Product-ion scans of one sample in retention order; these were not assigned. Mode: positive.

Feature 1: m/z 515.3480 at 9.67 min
[129.046,6]
[197.114,7]
[238.973,7]
[245.166,5]
[256.269,9]
[274.274,7]
[284.272,5]
[327.208,5]
[499.689,8]
[512.502,18]
[513.327,11]
[513.382,6]
[513.479,7]
[515.345,100]

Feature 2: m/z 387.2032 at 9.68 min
[98.069,6]
[107.084,4]
[225.049,5]
[295.314,4]
[322.323,4]
[335.242,10]
[354.191,4]
[381.804,6]
[385.107,8]
[385.171,5]
[385.214,11]
[385.252,32]
[387.200,100]

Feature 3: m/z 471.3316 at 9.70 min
[196.128,5]
[200.042,5]
[204.088,4]
[239.111,5]
[281.171,8]
[315.220,5]
[407.135,6]
[426.302,6]
[426.841,4]
[469.206,6]
[469.301,4]
[471.327,100]

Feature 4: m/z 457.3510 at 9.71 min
[98.981,78]
[147.113,100]
[173.136,66]
[187.145,66]
[239.083,78]
[289.153,94]
[368.250,63]
[404.991,72]
[413.258,59]
[415.216,56]
[416.426,72]
[441.331,84]
[454.519,94]
[455.314,56]

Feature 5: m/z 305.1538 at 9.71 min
[151.124,4]
[159.065,4]
[161.941,11]
[305.155,100]

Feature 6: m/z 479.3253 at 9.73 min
[85.095,7]
[98.983,100]
[116.995,23]
[193.196,5]
[265.282,7]
[266.835,5]
[267.170,7]
[268.180,7]
[283.175,5]
[311.137,13]
[435.359,23]
[436.370,6]
[476.429,5]
[479.323,80]

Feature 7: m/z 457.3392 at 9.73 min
[89.058,4]
[121.015,4]
[162.056,4]
[253.817,5]
[268.202,5]
[289.152,5]
[293.152,7]
[302.136,4]
[337.362,8]
[364.362,5]
[455.005,4]
[455.340,8]
[457.341,100]

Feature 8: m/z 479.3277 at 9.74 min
[98.984,99]
[108.034,7]
[116.995,14]
[117.089,8]
[267.169,20]
[282.283,8]
[297.027,8]
[311.142,7]
[435.356,9]
[436.374,13]
[437.370,7]
[476.313,10]
[477.310,7]
[479.321,100]

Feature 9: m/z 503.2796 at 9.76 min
[224.115,4]
[301.297,5]
[363.222,3]
[399.233,9]
[415.245,5]
[425.031,4]
[437.032,4]
[443.340,7]
[457.277,15]
[496.694,3]
[500.405,4]
[501.307,13]
[501.405,4]
[503.285,100]

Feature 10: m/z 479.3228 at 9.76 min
[90.975,9]
[98.984,68]
[116.995,13]
[124.931,8]
[169.194,8]
[242.296,14]
[267.170,31]
[311.281,7]
[329.143,7]
[393.302,9]
[435.361,23]
[466.385,6]
[477.306,17]
[479.326,100]

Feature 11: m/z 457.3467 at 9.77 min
[102.062,9]
[121.097,8]
[144.956,7]
[289.153,6]
[315.161,6]
[353.241,8]
[361.187,7]
[414.920,7]
[439.219,5]
[455.332,13]
[457.344,100]

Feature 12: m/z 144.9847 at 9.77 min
[84.986,5]
[121.964,100]
[131.955,12]

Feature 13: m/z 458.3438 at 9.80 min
[289.149,33]
[295.080,26]
[355.213,43]
[373.123,22]
[411.260,36]
[454.256,28]
[456.341,40]
[456.721,24]
[458.338,100]

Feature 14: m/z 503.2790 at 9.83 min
[123.114,6]
[177.114,5]
[311.291,5]
[354.189,7]
[385.813,5]
[387.198,4]
[399.231,4]
[457.273,22]
[458.273,5]
[473.263,6]
[485.343,4]
[501.319,12]
[503.280,100]

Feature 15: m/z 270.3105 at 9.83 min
[85.103,100]

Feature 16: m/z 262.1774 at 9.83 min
[147.081,35]
[161.067,29]
[210.887,36]
[262.179,100]

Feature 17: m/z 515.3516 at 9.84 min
[119.089,4]
[229.214,4]
[273.227,5]
[283.258,5]
[325.257,5]
[345.152,5]
[349.104,5]
[507.818,4]
[509.906,6]
[512.373,5]
[512.510,9]
[513.348,7]
[513.511,12]
[515.354,100]

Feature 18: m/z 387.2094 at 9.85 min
[211.146,25]
[298.233,55]
[341.193,43]
[342.141,20]
[348.388,25]
[383.315,15]
[385.256,100]
[385.296,43]
[385.671,30]

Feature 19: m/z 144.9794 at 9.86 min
[121.965,100]
[122.962,4]
[123.965,8]
[126.058,3]
[131.963,16]
[144.983,48]

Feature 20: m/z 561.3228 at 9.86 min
[124.088,19]
[141.081,4]
[282.278,9]
[402.222,4]
[407.340,4]
[413.434,5]
[459.484,4]
[485.008,5]
[515.313,13]
[516.314,7]
[556.381,4]
[559.379,100]
[559.521,18]
[561.325,95]

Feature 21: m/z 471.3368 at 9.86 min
[89.058,68]
[428.964,42]
[468.537,100]

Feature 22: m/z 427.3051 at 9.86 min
[90.974,7]
[117.089,8]
[165.090,9]
[170.159,7]
[191.095,4]
[401.326,5]
[409.103,4]
[425.295,4]
[427.301,100]

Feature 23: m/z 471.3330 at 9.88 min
[85.102,4]
[176.032,8]
[177.086,5]
[190.902,5]
[237.108,5]
[303.120,5]
[353.152,5]
[425.161,7]
[464.825,5]
[469.319,15]
[469.519,4]
[471.330,100]

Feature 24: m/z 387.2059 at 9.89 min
[137.096,16]
[177.109,25]
[185.030,32]
[341.210,53]
[385.253,100]

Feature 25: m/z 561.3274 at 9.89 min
[87.045,5]
[117.088,4]
[124.085,7]
[281.300,4]
[282.278,8]
[310.309,6]
[347.661,4]
[457.273,6]
[515.319,5]
[520.411,4]
[559.385,68]
[559.518,15]
[559.561,6]
[561.322,100]

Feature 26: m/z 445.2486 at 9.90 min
[107.963,11]
[138.049,16]
[177.157,11]
[183.049,22]
[366.361,13]
[380.324,13]
[387.205,13]
[400.234,18]
[427.215,21]
[442.262,13]
[443.255,12]
[443.304,100]
[443.327,89]

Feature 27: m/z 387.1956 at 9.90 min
[241.209,5]
[329.152,5]
[330.154,6]
[339.347,12]
[341.205,4]
[342.192,7]
[371.090,5]
[385.189,6]
[385.254,32]
[385.292,15]
[385.351,6]
[387.200,100]

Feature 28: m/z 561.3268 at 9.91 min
[124.086,11]
[125.087,5]
[178.932,4]
[211.097,4]
[264.268,4]
[280.230,4]
[282.280,11]
[310.308,8]
[437.518,5]
[457.274,5]
[515.325,15]
[559.379,80]
[559.521,19]
[561.328,100]

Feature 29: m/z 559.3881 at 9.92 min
[87.047,8]
[124.085,13]
[134.088,5]
[145.084,5]
[307.268,6]
[457.281,6]
[480.339,4]
[515.327,12]
[536.824,5]
[543.489,5]
[556.371,16]
[557.369,10]
[557.434,6]
[559.383,100]

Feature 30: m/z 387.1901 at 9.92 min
[109.102,19]
[184.891,9]
[249.180,24]
[267.065,8]
[283.154,9]
[283.265,13]
[299.154,19]
[341.189,25]
[385.214,13]
[385.254,100]
[385.289,25]

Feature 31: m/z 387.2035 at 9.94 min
[121.099,10]
[162.132,6]
[191.110,7]
[283.152,4]
[335.797,5]
[341.195,20]
[385.178,9]
[385.267,26]
[385.382,4]
[387.198,100]

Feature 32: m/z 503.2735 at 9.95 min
[145.102,52]
[257.213,39]
[310.268,34]
[354.759,56]
[427.216,40]
[445.241,39]
[457.282,63]
[458.272,31]
[462.996,47]
[500.397,44]
[500.524,34]
[501.306,47]
[501.337,100]
[501.456,40]

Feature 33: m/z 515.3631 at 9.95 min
[88.048,60]
[186.120,100]
[237.218,60]
[283.264,56]
[285.263,84]
[305.158,74]
[463.212,79]
[465.302,51]
[467.355,51]
[469.318,95]
[479.318,58]
[487.354,60]
[512.481,51]
[513.312,58]

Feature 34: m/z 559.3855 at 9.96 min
[89.050,4]
[124.087,41]
[200.945,7]
[215.049,4]
[256.279,6]
[267.113,5]
[279.175,5]
[473.283,6]
[515.320,7]
[546.533,4]
[556.380,5]
[557.365,5]
[557.397,10]
[559.382,100]

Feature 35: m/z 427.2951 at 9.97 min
[90.976,4]
[125.097,6]
[162.994,4]
[167.071,9]
[181.124,6]
[198.962,4]
[204.114,4]
[211.210,5]
[253.107,5]
[424.451,21]
[425.018,4]
[425.456,40]
[425.493,4]
[427.301,100]

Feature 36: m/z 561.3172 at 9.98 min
[98.984,4]
[124.087,5]
[205.103,3]
[243.163,3]
[261.228,4]
[264.274,8]
[282.297,6]
[310.314,8]
[515.321,11]
[546.521,5]
[546.559,4]
[559.379,70]
[559.512,10]
[561.319,100]

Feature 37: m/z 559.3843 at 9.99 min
[124.086,5]
[133.084,5]
[229.215,5]
[244.168,6]
[261.175,7]
[393.176,4]
[458.273,5]
[469.314,4]
[515.321,10]
[516.318,5]
[556.384,7]
[557.365,10]
[557.440,7]
[559.383,100]

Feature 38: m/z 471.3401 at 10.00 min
[117.089,71]
[129.064,86]
[130.966,77]
[147.002,80]
[266.169,60]
[295.109,66]
[320.726,60]
[328.988,66]
[426.344,63]
[468.536,74]
[469.333,100]

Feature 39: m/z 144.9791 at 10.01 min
[103.957,3]
[121.965,100]
[131.961,24]
[133.957,3]
[144.980,28]

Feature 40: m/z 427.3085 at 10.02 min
[118.088,5]
[121.024,5]
[206.988,5]
[257.101,5]
[421.466,4]
[424.442,5]
[425.326,5]
[425.447,7]
[427.302,100]

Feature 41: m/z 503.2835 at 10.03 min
[262.818,5]
[321.830,3]
[339.157,4]
[357.266,3]
[416.188,4]
[437.226,4]
[456.968,3]
[457.277,8]
[470.363,3]
[501.312,12]
[501.329,12]
[501.380,6]
[501.503,4]
[503.282,100]

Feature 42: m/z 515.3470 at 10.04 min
[90.975,4]
[137.055,4]
[176.957,4]
[179.065,4]
[283.260,5]
[346.146,4]
[427.275,3]
[447.289,4]
[470.329,3]
[512.507,6]
[513.339,6]
[513.501,4]
[513.787,4]
[515.352,100]

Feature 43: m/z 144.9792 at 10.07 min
[121.965,100]
[123.968,2]
[131.962,14]
[133.954,3]
[134.128,6]
[144.979,48]

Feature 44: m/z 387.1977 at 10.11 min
[163.145,5]
[219.940,4]
[268.277,8]
[283.149,4]
[316.124,4]
[322.328,7]
[341.195,11]
[368.384,7]
[371.030,4]
[384.696,4]
[385.186,5]
[385.256,11]
[385.292,8]
[387.201,100]

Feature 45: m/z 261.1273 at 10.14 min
[90.974,5]
[115.956,4]
[164.102,6]
[220.176,6]
[259.152,6]
[261.131,100]

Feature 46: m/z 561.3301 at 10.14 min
[124.084,4]
[133.085,4]
[154.985,5]
[192.777,4]
[282.279,9]
[480.365,4]
[484.087,4]
[524.144,4]
[558.356,5]
[558.783,4]
[559.299,8]
[559.383,100]
[559.517,15]
[561.327,85]

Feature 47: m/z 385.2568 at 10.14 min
[80.949,18]
[241.112,12]
[283.153,17]
[301.958,15]
[318.991,19]
[321.315,15]
[338.340,20]
[341.194,27]
[342.194,11]
[383.277,100]

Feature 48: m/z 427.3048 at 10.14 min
[90.975,9]
[93.069,5]
[190.942,5]
[200.983,6]
[258.884,5]
[273.090,3]
[306.996,5]
[425.495,4]
[427.301,100]

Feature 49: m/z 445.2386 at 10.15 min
[111.084,6]
[133.098,5]
[137.094,4]
[144.985,4]
[278.933,5]
[325.249,4]
[340.811,5]
[399.235,10]
[400.233,4]
[443.164,4]
[443.299,24]
[443.337,11]
[445.242,100]

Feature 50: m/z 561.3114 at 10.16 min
[83.082,5]
[111.077,4]
[124.086,7]
[165.050,5]
[393.067,3]
[459.283,3]
[479.312,4]
[515.327,11]
[516.327,5]
[517.341,4]
[517.376,4]
[559.384,100]
[559.506,7]
[559.534,11]

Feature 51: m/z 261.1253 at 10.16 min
[90.966,100]
[121.075,80]

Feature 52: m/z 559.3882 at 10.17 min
[87.041,6]
[124.086,23]
[145.102,4]
[302.673,4]
[322.225,7]
[339.295,4]
[436.272,4]
[458.958,6]
[479.323,5]
[515.321,19]
[516.328,5]
[548.225,5]
[557.368,16]
[559.381,100]

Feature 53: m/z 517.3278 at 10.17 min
[124.936,4]
[225.891,4]
[284.080,4]
[297.087,5]
[297.262,3]
[311.978,3]
[446.999,3]
[479.321,10]
[480.059,3]
[514.341,4]
[515.218,3]
[515.356,100]
[515.457,3]
[517.325,11]

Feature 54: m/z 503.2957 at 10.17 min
[153.069,30]
[175.139,59]
[198.980,33]
[340.226,30]
[341.191,45]
[353.230,33]
[390.731,39]
[411.279,29]
[431.926,45]
[437.197,32]
[438.187,30]
[457.273,50]
[490.551,29]
[501.339,100]

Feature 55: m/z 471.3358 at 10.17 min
[90.977,86]
[213.160,60]
[275.107,40]
[293.248,60]
[343.001,43]
[386.977,50]
[422.331,62]
[430.188,50]
[467.536,48]
[468.365,50]
[468.552,76]
[468.980,100]

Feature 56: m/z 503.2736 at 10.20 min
[90.975,23]
[119.092,24]
[140.069,18]
[168.079,15]
[182.122,18]
[226.112,15]
[334.084,14]
[353.795,13]
[415.235,29]
[449.396,14]
[457.275,100]
[458.276,22]
[462.947,30]
[501.346,45]

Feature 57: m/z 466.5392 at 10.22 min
[107.070,7]
[205.159,9]
[239.237,9]
[299.184,9]
[309.269,7]
[408.236,9]
[440.386,6]
[461.056,7]
[464.313,16]
[466.534,100]

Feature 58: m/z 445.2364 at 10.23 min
[107.966,5]
[315.950,5]
[341.186,6]
[361.149,5]
[377.253,6]
[399.233,12]
[417.245,6]
[425.207,4]
[428.209,5]
[443.264,7]
[443.297,25]
[443.333,10]
[445.237,100]

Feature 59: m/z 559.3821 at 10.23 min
[109.100,5]
[124.089,7]
[145.088,5]
[167.065,3]
[175.122,4]
[240.118,4]
[455.925,5]
[457.342,4]
[515.318,8]
[516.323,5]
[517.342,5]
[556.426,4]
[557.407,13]
[559.384,100]

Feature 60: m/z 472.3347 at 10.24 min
[226.067,11]
[235.021,15]
[245.188,12]
[257.137,10]
[302.008,18]
[329.101,12]
[350.252,14]
[431.002,15]
[440.154,12]
[469.213,10]
[469.290,11]
[469.396,12]
[470.405,24]
[472.329,100]

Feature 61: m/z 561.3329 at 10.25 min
[98.992,7]
[117.089,5]
[240.094,5]
[245.165,5]
[282.277,10]
[420.670,5]
[437.196,5]
[457.274,6]
[498.372,7]
[515.322,12]
[516.320,6]
[517.342,5]
[559.383,100]
[559.517,29]

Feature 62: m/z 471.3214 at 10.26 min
[217.195,69]
[227.199,53]
[263.262,53]
[349.161,44]
[395.358,100]
[404.980,58]
[468.094,58]
[468.387,56]
[468.428,53]
[469.302,58]
[469.377,58]

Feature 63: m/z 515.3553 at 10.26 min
[98.981,5]
[175.100,4]
[320.310,4]
[346.951,4]
[378.307,6]
[399.231,5]
[414.280,4]
[469.320,4]
[471.358,4]
[512.511,7]
[513.329,4]
[513.366,5]
[513.509,5]
[515.355,100]

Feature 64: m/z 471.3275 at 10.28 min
[80.947,7]
[138.050,5]
[147.003,5]
[173.133,6]
[240.154,5]
[346.968,5]
[360.323,7]
[370.732,6]
[382.754,4]
[423.324,4]
[468.354,5]
[468.546,5]
[469.300,6]
[471.326,100]

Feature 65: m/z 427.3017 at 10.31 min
[82.945,5]
[144.995,6]
[156.980,5]
[163.000,11]
[165.087,10]
[260.988,6]
[380.304,5]
[387.969,7]
[400.285,6]
[424.487,5]
[425.278,5]
[425.488,5]
[425.668,9]
[427.300,100]

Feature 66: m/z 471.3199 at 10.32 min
[147.114,19]
[148.005,29]
[203.032,19]
[292.968,36]
[293.028,34]
[369.222,22]
[427.019,23]
[433.010,23]
[468.542,100]

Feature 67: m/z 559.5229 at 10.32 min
[179.146,21]
[203.138,29]
[282.272,23]
[289.235,19]
[457.281,23]
[513.353,19]
[515.316,30]
[516.327,21]
[518.990,31]
[549.081,20]
[556.371,37]
[556.541,32]
[557.382,22]
[559.519,100]

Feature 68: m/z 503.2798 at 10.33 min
[163.033,3]
[286.911,6]
[333.161,4]
[399.240,4]
[411.263,6]
[411.789,4]
[434.144,3]
[457.282,17]
[458.279,3]
[459.289,5]
[461.964,4]
[501.275,6]
[501.342,10]
[503.282,100]

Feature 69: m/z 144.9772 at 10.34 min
[121.964,100]
[122.961,4]
[131.936,4]
[131.960,27]
[144.979,50]

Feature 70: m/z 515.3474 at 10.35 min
[211.126,46]
[226.006,66]
[315.144,56]
[320.002,66]
[344.973,85]
[374.947,51]
[427.281,90]
[457.334,56]
[467.333,61]
[471.292,61]
[472.811,41]
[474.984,61]
[505.322,78]
[512.397,100]

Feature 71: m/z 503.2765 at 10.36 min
[80.947,60]
[177.012,29]
[183.065,60]
[252.830,21]
[311.179,21]
[341.171,21]
[368.995,19]
[387.245,25]
[426.215,28]
[437.233,21]
[438.192,22]
[457.276,92]
[458.283,26]
[501.333,100]

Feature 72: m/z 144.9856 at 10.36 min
[103.960,3]
[121.966,100]
[131.959,11]

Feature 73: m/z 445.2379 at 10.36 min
[139.072,3]
[249.120,4]
[283.149,2]
[303.181,3]
[304.150,2]
[342.197,5]
[352.217,4]
[399.228,7]
[400.227,3]
[420.230,3]
[442.527,3]
[443.308,10]
[443.329,12]
[445.244,100]

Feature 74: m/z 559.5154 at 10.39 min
[87.042,4]
[89.060,2]
[124.083,3]
[125.088,3]
[159.082,2]
[345.079,3]
[515.307,9]
[516.328,3]
[524.831,2]
[525.435,2]
[545.365,2]
[557.378,4]
[557.413,2]
[559.520,100]

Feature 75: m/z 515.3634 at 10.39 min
[184.986,44]
[245.119,80]
[246.185,77]
[418.015,56]
[432.944,69]
[447.282,41]
[456.984,69]
[512.505,100]

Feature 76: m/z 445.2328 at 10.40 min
[88.975,24]
[131.087,31]
[171.045,19]
[205.093,24]
[274.321,25]
[300.258,16]
[341.194,47]
[368.255,17]
[399.241,29]
[442.366,16]
[442.967,25]
[443.195,29]
[443.263,57]
[443.331,100]

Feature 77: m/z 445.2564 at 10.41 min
[135.009,27]
[198.016,29]
[297.966,14]
[343.200,22]
[344.922,23]
[366.357,23]
[378.330,24]
[399.208,35]
[399.238,77]
[400.242,18]
[422.043,28]
[442.336,24]
[443.293,100]
[443.344,73]

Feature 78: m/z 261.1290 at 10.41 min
[133.062,6]
[178.130,5]
[261.132,100]

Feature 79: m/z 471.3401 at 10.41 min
[135.002,36]
[209.080,51]
[239.149,45]
[303.076,49]
[403.036,85]
[428.262,53]
[450.986,53]
[468.346,66]
[468.544,100]
[469.323,45]

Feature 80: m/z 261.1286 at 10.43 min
[90.974,10]
[92.984,7]
[203.036,13]
[237.886,5]
[261.132,100]

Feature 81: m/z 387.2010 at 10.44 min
[80.949,6]
[218.075,4]
[228.230,3]
[307.120,4]
[310.110,5]
[327.145,5]
[331.306,3]
[341.203,13]
[385.211,4]
[385.255,24]
[387.197,100]

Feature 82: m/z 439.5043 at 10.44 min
[227.204,20]
[248.066,16]
[297.207,20]
[315.298,16]
[329.991,23]
[368.994,17]
[379.195,15]
[393.349,17]
[419.028,16]
[421.222,15]
[437.202,29]
[437.237,84]
[437.374,29]
[439.509,100]

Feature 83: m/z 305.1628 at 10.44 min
[159.007,87]
[237.019,100]
[250.188,94]
[303.149,66]
[303.287,94]

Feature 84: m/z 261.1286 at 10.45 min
[79.051,5]
[90.977,15]
[153.146,5]
[203.128,5]
[261.129,100]

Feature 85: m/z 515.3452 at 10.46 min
[87.042,38]
[89.022,48]
[185.130,39]
[283.262,58]
[412.943,50]
[458.922,42]
[467.194,39]
[467.257,65]
[469.345,62]
[485.427,45]
[512.395,91]
[512.498,100]
[513.336,89]
[513.402,77]

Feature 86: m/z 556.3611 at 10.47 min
[89.068,42]
[117.090,62]
[223.056,38]
[255.234,37]
[513.283,35]
[513.369,36]
[537.360,35]
[539.425,47]
[540.516,37]
[553.340,65]
[553.845,49]
[554.304,49]
[554.425,58]
[556.361,100]

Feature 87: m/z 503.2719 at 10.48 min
[163.010,37]
[218.905,25]
[336.986,26]
[357.167,27]
[436.951,30]
[437.200,30]
[437.256,24]
[443.231,37]
[457.266,40]
[458.267,25]
[459.011,34]
[500.350,29]
[501.340,100]
[501.389,61]

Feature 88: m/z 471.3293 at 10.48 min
[158.954,5]
[232.905,3]
[240.963,6]
[337.235,4]
[381.791,6]
[409.130,4]
[432.955,3]
[468.547,7]
[469.215,7]
[469.344,3]
[469.550,6]
[471.330,100]

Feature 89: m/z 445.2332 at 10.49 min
[107.969,4]
[158.964,2]
[170.955,3]
[215.219,2]
[244.983,2]
[247.151,3]
[262.077,2]
[290.059,2]
[361.022,2]
[399.251,11]
[443.233,3]
[443.299,13]
[443.332,13]
[445.240,100]

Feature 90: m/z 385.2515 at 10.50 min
[80.947,15]
[167.064,17]
[183.910,17]
[325.188,16]
[327.129,15]
[341.185,19]
[383.210,24]
[383.277,100]

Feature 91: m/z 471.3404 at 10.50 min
[137.966,100]
[234.892,81]
[331.180,48]
[333.008,40]
[343.214,38]
[375.144,43]
[389.008,40]
[400.987,57]
[419.218,88]
[427.267,43]
[430.978,55]
[469.213,38]
[469.315,55]
[469.552,55]

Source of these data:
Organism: Homo sapiens
Mass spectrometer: maXis
Study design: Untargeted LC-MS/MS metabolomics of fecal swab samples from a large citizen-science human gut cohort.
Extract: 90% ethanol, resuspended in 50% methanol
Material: feces
Clinical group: healthy
Project: AmericanGut3K dataset
Keywords: Fecal
MassIVE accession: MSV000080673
